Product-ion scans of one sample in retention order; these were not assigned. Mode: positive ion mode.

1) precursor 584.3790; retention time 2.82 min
      m/z rel. int.
   57.074         5
  121.062         3
  131.074         6
  133.087         3
  147.079         4
  165.089         2
  219.179         4
  233.187        11
  277.221        14
  584.379       100

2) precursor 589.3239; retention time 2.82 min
      m/z rel. int.
   59.063        20
  121.068         2
  165.092         1
  580.875         1
  589.330       100

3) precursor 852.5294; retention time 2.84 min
      m/z rel. int.
  133.087         2
  184.076         4
  233.187         4
  253.150         2
  265.169         4
  577.155         2
  619.120         4
  634.125         5
  835.601        10
  852.533       100

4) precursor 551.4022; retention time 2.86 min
      m/z rel. int.
   57.073         6
  133.083         7
  177.121         4
  233.187         4
  277.214         4
  430.770         9
  486.823        18
  534.276         4
  542.878         5
  551.401       100

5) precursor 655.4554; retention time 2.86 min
      m/z rel. int.
  525.182         5
  581.247         6
  582.247        35
  638.311       100
  655.448        31

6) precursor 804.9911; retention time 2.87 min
      m/z rel. int.
  133.083         3
  233.190         5
  234.197         1
  379.244         4
  786.524         4
  787.518         4
  804.987       100

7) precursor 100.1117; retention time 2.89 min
      m/z rel. int.
   55.057       100
   83.086        75
  100.114        73

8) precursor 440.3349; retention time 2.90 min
      m/z rel. int.
   73.034         7
  121.066         7
  165.093         5
  227.124        22
  227.146         3
  255.126        48
  283.188         5
  311.182        25
  440.338       100

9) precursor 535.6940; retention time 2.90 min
      m/z rel. int.
  121.062         5
  133.085         9
  147.082         5
  277.220        20
  278.218         5
  518.348        17
  518.374        21
  535.693       100

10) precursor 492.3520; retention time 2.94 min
      m/z rel. int.
  133.086         6
  175.097         2
  277.218         6
  371.706         1
  427.766         4
  475.306         8
  483.843        10
  492.351       100

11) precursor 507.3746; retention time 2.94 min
      m/z rel. int.
   57.072         7
   89.061         3
  133.083         2
  149.096         1
  277.211         6
  386.735         7
  389.336         2
  442.796        23
  498.865        11
  507.375       100

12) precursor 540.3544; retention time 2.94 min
      m/z rel. int.
   57.072         7
   87.048         4
  133.086         4
  159.082        10
  160.085         7
  175.018        11
  233.198         8
  277.214        10
  484.203         6
  540.352       100

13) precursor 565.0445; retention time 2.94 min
      m/z rel. int.
   89.061         2
  119.088         7
  275.233        11
  565.049       100

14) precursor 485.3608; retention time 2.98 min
      m/z rel. int.
   57.073        12
   89.059         5
  133.086         7
  177.112         4
  277.217         6
  364.735         5
  420.790        21
  476.846        17
  477.335         4
  485.364       100

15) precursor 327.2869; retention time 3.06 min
      m/z rel. int.
   77.039         8
   80.978         8
   98.984        61
  174.990        42
  251.000        44
  271.265        13
  327.287       100

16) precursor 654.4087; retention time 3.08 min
      m/z rel. int.
  525.184        18
  581.242        46
  637.305       100
  637.355         7
  654.415        95

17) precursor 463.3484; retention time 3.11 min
      m/z rel. int.
   57.072         9
   89.066         1
  133.091         4
  163.116         5
  177.110         3
  233.186         3
  277.215         6
  389.345        10
  398.772         7
  463.352       100

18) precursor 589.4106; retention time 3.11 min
      m/z rel. int.
   57.075         5
  121.071         4
  133.087         3
  175.094         7
  255.162         3
  275.231         3
  277.221         6
  383.276         4
  587.523         3
  589.403       100

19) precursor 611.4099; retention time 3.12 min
      m/z rel. int.
   57.071         3
   87.048         4
   89.062         3
  133.088         3
  147.078         8
  219.172         3
  233.195         3
  602.909        10
  609.455         5
  611.413       100

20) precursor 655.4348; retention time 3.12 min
      m/z rel. int.
   57.075         3
  147.082         2
  233.192         1
  277.218         5
  522.284         2
  582.241        10
  582.292         2
  638.308        16
  638.355         5
  655.439       100

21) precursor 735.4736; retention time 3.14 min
      m/z rel. int.
  133.087         2
  147.083         2
  205.069         2
  233.190         2
  277.216         4
  381.751         1
  447.772         4
  469.790         2
  726.961         2
  735.475       100

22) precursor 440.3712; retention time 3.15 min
      m/z rel. int.
   71.090        13
  121.065        23
  165.083         5
  227.129       100
  283.182         7
  283.194        15
  311.225        21
  325.235         7
  367.281        37
  423.272        19

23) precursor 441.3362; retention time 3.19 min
      m/z rel. int.
  121.062         6
  133.086        10
  233.196         4
  323.217        21
  441.335       100

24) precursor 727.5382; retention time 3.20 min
      m/z rel. int.
  309.212        19
  323.229         9
  443.267        15
  607.502        13
  667.517       100
  727.545         8

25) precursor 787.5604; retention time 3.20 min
      m/z rel. int.
  309.202        29
  309.217        20
  383.254        11
  401.273         3
  443.266        69
  443.292         3
  635.493        17
  727.539        34
  787.570       100

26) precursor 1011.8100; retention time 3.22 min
      m/z rel. int.
  383.248        10
  653.512        13
  667.514       100
  667.550         8
  727.534         7
 1011.815        48

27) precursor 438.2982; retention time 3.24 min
      m/z rel. int.
  113.002        12
  169.027        78
  421.269       100
  438.298        28

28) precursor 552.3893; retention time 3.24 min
      m/z rel. int.
  147.082         4
  184.072         7
  198.089         6
  273.222         7
  293.165         3
  317.251         4
  532.368         6
  543.870        25
  550.632         8
  552.388       100

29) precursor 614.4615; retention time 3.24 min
      m/z rel. int.
   87.048         2
  223.101         5
  235.115         4
  335.229         3
  373.184        16
  467.291         4
  485.311        23
  597.417         7
  597.445        14
  614.464       100

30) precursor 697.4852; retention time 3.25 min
      m/z rel. int.
  121.063         4
  133.092        15
  233.186         5
  637.294        79
  637.322        67
  697.483       100

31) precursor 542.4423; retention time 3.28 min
      m/z rel. int.
  165.089         5
  300.126         3
  307.230        10
  315.174        10
  371.244        22
  413.295        47
  469.366         4
  482.210         4
  525.415        42
  542.449       100

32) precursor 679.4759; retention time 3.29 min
      m/z rel. int.
  100.113         9
  677.250         3
  679.468       100

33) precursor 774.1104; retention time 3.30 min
      m/z rel. int.
   59.063       100
  732.564        59

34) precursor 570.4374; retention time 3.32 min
      m/z rel. int.
  149.100         3
  179.072         9
  183.100        11
  291.207         8
  311.151         3
  329.159        29
  441.283        44
  553.403        18
  553.424         3
  570.437       100

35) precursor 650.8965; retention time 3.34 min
      m/z rel. int.
  277.214         8
  650.896       100

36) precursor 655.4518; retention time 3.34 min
      m/z rel. int.
  638.313       100
  655.453        32

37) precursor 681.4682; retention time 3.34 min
      m/z rel. int.
  100.117         5
  233.185         6
  681.470       100

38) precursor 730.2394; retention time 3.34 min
      m/z rel. int.
   59.063        57
  178.135        25
  715.536       100

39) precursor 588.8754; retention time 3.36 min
      m/z rel. int.
  121.067        21
  221.146        11
  321.249        17
  360.209        32
  458.341        21
  459.320        49
  515.390        16
  571.445        11
  571.479        11
  588.874       100

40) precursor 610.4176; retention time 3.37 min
      m/z rel. int.
  147.067        39
  149.085        21
  209.112        41
  233.193        77
  267.004        61
  277.216       100
  281.052        31
  355.064        64
  366.713        32
  410.765        46

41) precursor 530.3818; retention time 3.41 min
      m/z rel. int.
  135.080         3
  165.087         2
  273.227         6
  321.250         5
  383.291        13
  444.342         8
  447.255         6
  515.350         7
  530.377       100

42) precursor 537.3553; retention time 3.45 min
      m/z rel. int.
  135.083         1
  165.089         1
  179.074         3
  537.353       100

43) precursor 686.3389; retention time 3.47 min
      m/z rel. int.
   59.064        20
  137.136        31
  429.090        22
  515.354       100
  559.396        12
  559.416        12

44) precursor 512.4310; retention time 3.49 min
      m/z rel. int.
   89.066         5
  121.067         8
  133.087         8
  271.153        26
  327.198         9
  383.281        16
  439.332         9
  495.410        52
  512.429       100

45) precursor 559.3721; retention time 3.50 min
      m/z rel. int.
   57.073         4
  121.064         2
  147.080         2
  165.092         2
  233.192         5
  277.214         4
  311.154         2
  447.275         2
  550.896         2
  559.368       100

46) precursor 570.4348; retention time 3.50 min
      m/z rel. int.
  103.040         2
  121.067         2
  209.116         3
  271.156         4
  311.149         6
  329.158        12
  423.271        15
  441.281         5
  535.402         4
  570.436       100

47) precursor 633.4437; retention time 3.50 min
      m/z rel. int.
   89.063         3
  177.110         3
  191.098         3
  219.180         3
  233.189         8
  277.216         8
  488.357         4
  515.375         3
  620.420         7
  633.446       100

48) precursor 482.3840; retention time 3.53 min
      m/z rel. int.
  121.063         4
  223.096        78
  231.179         9
  241.105         9
  241.114        15
  335.224        58
  482.382       100

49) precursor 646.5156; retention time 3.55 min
      m/z rel. int.
  133.085         3
  278.220         2
  403.234         4
  404.237         8
  405.239         8
  515.361         3
  516.362        16
  517.364        32
  629.490        22
  646.516       100

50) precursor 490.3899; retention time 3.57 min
      m/z rel. int.
   55.067         8
   83.088        14
  100.112       100
  149.021        13
  473.336        41

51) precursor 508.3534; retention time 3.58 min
      m/z rel. int.
   57.076         3
  508.356       100

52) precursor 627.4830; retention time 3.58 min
      m/z rel. int.
   57.075         4
   88.120        15
   89.121         8
  133.085        12
  165.091         8
  177.111         9
  277.220        15
  403.232        14
  515.362        92
  627.476       100

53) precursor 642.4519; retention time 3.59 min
      m/z rel. int.
   59.064       100

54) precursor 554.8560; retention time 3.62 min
      m/z rel. int.
   57.074        32
  121.067        33
  234.195        23
  313.125        12
  407.212        14
  425.293        21
  427.291        28
  489.813        52
  537.369        31
  554.855       100

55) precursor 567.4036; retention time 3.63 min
      m/z rel. int.
   57.073         3
  121.064         2
  133.089         1
  147.079         4
  149.091         1
  165.093         6
  233.186         1
  233.202         2
  279.152         1
  567.401       100

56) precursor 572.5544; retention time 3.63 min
      m/z rel. int.
  100.113       100
  102.126        38
  121.064        31
  133.093        33
  319.153        34
  414.269        39

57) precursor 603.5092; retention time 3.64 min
      m/z rel. int.
  133.086         8
  165.091         9
  360.207        31
  361.212        47
  362.213        30
  472.339        18
  473.337        78
  474.341       100
  585.476        10
  586.466        81

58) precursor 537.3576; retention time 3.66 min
      m/z rel. int.
   57.073         2
   87.051         1
  121.067         1
  199.108         1
  277.215         7
  528.865         1
  537.350       100

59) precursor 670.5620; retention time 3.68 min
      m/z rel. int.
   88.114        20
  369.219         4
  541.139         5
  541.164         5
  597.213        20
  653.281        59
  653.378         5
  670.557       100

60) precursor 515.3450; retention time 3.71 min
      m/z rel. int.
   57.070         3
  121.063         5
  131.077         1
  147.082         3
  165.093         1
  233.187         4
  273.156         4
  386.287         3
  515.341       100

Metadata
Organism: Rattus norvegicus
Treatment: rest (no exercise)
Method: positive mode
Material: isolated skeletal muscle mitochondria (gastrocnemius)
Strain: low capacity runner (LCR)
Title: Metabolomics Workbench ST000671 - GNPS - LCR/HCR rat mitochondrial study
